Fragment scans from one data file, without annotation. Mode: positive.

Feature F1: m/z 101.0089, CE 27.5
m_z = [56.966, 79.006, 82.998, 83.015, 84.012, 101.009]
relInt = [6, 2, 13, 27, 5, 100]

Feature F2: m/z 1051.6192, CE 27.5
m_z = [537.304]
relInt = [100]

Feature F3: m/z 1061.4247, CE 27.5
m_z = [108.081, 138.091, 166.087, 239.118, 251.118, 263.118, 265.134, 267.113, 279.113, 281.129, 309.124, 588.234, 600.235, 618.245, 624.255, 636.255, 725.319, 757.308]
relInt = [53, 54, 72, 86, 90, 50, 59, 61, 75, 62, 51, 63, 71, 50, 75, 100, 67, 58]

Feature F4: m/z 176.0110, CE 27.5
m_z = [70.103, 132.021, 176.011]
relInt = [5, 100, 20]

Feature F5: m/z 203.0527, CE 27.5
m_z = [68.934, 69.890, 73.029, 85.029, 86.097, 119.019, 143.019, 161.031, 203.053]
relInt = [2, 2, 2, 2, 8, 3, 2, 2, 100]

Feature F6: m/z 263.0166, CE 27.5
m_z = [131.073, 143.019, 161.030, 203.128, 263.017]
relInt = [40, 52, 40, 42, 100]

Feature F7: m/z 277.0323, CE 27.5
m_z = [52.519, 57.584, 62.172, 66.412, 68.846, 70.768, 70.771, 101.009, 128.470, 167.899, 277.032]
relInt = [16, 18, 16, 17, 19, 30, 22, 25, 18, 19, 100]

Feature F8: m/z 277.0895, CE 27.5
m_z = [146.021, 231.234, 277.090]
relInt = [1, 1, 100]

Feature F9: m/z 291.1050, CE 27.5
m_z = [85.014, 95.013, 101.009, 103.006, 103.025, 119.019, 121.017, 132.958, 133.035, 135.032, 145.016, 145.036, 163.027, 171.015, 173.012, 174.967, 249.029, 291.105]
relInt = [1, 2, 2, 2, 2, 1, 2, 2, 3, 1, 1, 1, 1, 1, 1, 1, 1, 100]

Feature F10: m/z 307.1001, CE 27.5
m_z = [69.506, 307.100]
relInt = [3, 100]

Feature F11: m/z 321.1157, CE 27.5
m_z = [69.506, 141.066, 321.116]
relInt = [2, 1, 100]

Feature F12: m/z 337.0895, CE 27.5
m_z = [56.011, 69.873, 73.265, 98.208, 160.010]
relInt = [20, 100, 18, 24, 20]

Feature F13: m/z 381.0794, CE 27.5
m_z = [88.983, 201.015, 219.026, 381.079]
relInt = [3, 3, 4, 100]

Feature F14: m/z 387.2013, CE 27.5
m_z = [58.055, 65.944, 71.099, 71.102, 95.086, 123.081, 149.095, 183.916, 233.287]
relInt = [34, 29, 59, 33, 100, 43, 56, 42, 30]

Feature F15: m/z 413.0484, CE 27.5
m_z = [103.082, 153.807, 369.058, 413.045]
relInt = [6, 6, 15, 100]

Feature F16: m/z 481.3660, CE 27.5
m_z = [55.055, 67.055, 69.071, 81.070, 83.086, 93.070, 95.086, 97.102, 105.070, 107.086, 109.102, 121.101, 123.118, 145.102, 157.101, 317.179, 481.366]
relInt = [1, 1, 1, 1, 1, 1, 1, 1, 1, 1, 1, 1, 1, 1, 1, 1, 100]

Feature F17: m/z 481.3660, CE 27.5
m_z = [55.055, 67.055, 69.071, 81.070, 83.086, 93.070, 95.086, 97.102, 105.070, 107.086, 109.102, 121.101, 123.118, 145.102, 157.101, 317.179, 481.366]
relInt = [1, 1, 1, 1, 1, 1, 1, 1, 1, 1, 1, 1, 1, 1, 1, 1, 100]

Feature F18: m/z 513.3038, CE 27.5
m_z = [61.029, 67.055, 69.034, 69.071, 73.029, 81.071, 91.055, 95.050, 95.086, 97.029, 107.086, 203.053, 222.067, 247.098, 265.084, 351.292, 485.196, 513.304]
relInt = [1, 1, 1, 1, 1, 1, 1, 1, 1, 1, 1, 1, 1, 1, 1, 1, 1, 100]

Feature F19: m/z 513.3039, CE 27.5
m_z = [67.055, 69.071, 81.071, 91.055, 95.086, 105.071, 177.091, 189.092, 203.053, 217.085, 259.079, 269.117, 283.264, 295.096, 455.150, 483.144, 485.195, 513.304]
relInt = [1, 1, 1, 1, 1, 1, 1, 1, 1, 1, 1, 1, 1, 1, 2, 1, 1, 100]

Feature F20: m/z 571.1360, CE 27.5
m_z = [98.976, 101.009, 119.019, 143.019, 145.035, 155.019, 161.030, 167.019, 173.030, 185.030, 197.030, 227.040, 245.051, 275.062, 277.001, 289.040, 305.072, 365.094]
relInt = [11, 19, 18, 32, 12, 20, 23, 14, 22, 45, 15, 11, 100, 14, 14, 13, 12, 14]

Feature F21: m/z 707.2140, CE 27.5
m_z = [101.009, 143.019, 145.035, 155.019, 161.030, 167.019, 173.030, 185.029, 197.030, 203.038, 215.040, 227.041, 245.051, 263.061, 275.061, 305.072, 365.094, 425.114]
relInt = [8, 18, 7, 12, 11, 8, 11, 28, 11, 9, 6, 8, 100, 11, 11, 9, 49, 34]

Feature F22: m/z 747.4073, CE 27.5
m_z = [57.018, 67.055, 75.038, 79.006, 79.055, 81.071, 89.060, 91.055, 93.071, 95.087, 151.019, 221.187, 345.784, 543.254, 747.408]
relInt = [1, 2, 1, 1, 1, 2, 1, 2, 2, 1, 1, 1, 1, 1, 100]

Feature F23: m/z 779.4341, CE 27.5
m_z = [67.055, 81.071, 168.979, 550.179, 551.971, 568.925, 606.853, 779.434]
relInt = [1, 1, 1, 1, 1, 1, 1, 100]

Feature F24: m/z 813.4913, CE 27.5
m_z = [120.944, 184.075, 378.651, 535.268, 813.492]
relInt = [1, 2, 1, 2, 100]

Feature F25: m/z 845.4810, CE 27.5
m_z = [66.978, 72.955, 122.908, 845.482]
relInt = [1, 1, 1, 100]

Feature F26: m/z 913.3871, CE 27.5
m_z = [108.081, 110.097, 120.081, 136.076, 137.060, 138.091, 166.087, 172.039, 204.066, 239.118, 251.118, 267.113, 279.113, 297.124, 299.139, 634.240, 721.289, 757.307]
relInt = [84, 61, 66, 71, 90, 76, 91, 78, 88, 80, 79, 67, 85, 61, 61, 100, 63, 90]

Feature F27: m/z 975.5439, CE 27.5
m_z = [84.045, 153.861, 184.847, 312.325, 313.330, 391.146, 697.319, 728.846, 975.543]
relInt = [1, 1, 1, 6, 2, 1, 1, 1, 100]

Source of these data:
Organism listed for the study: Arundina graminifolia
Mass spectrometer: Q Exactive
Data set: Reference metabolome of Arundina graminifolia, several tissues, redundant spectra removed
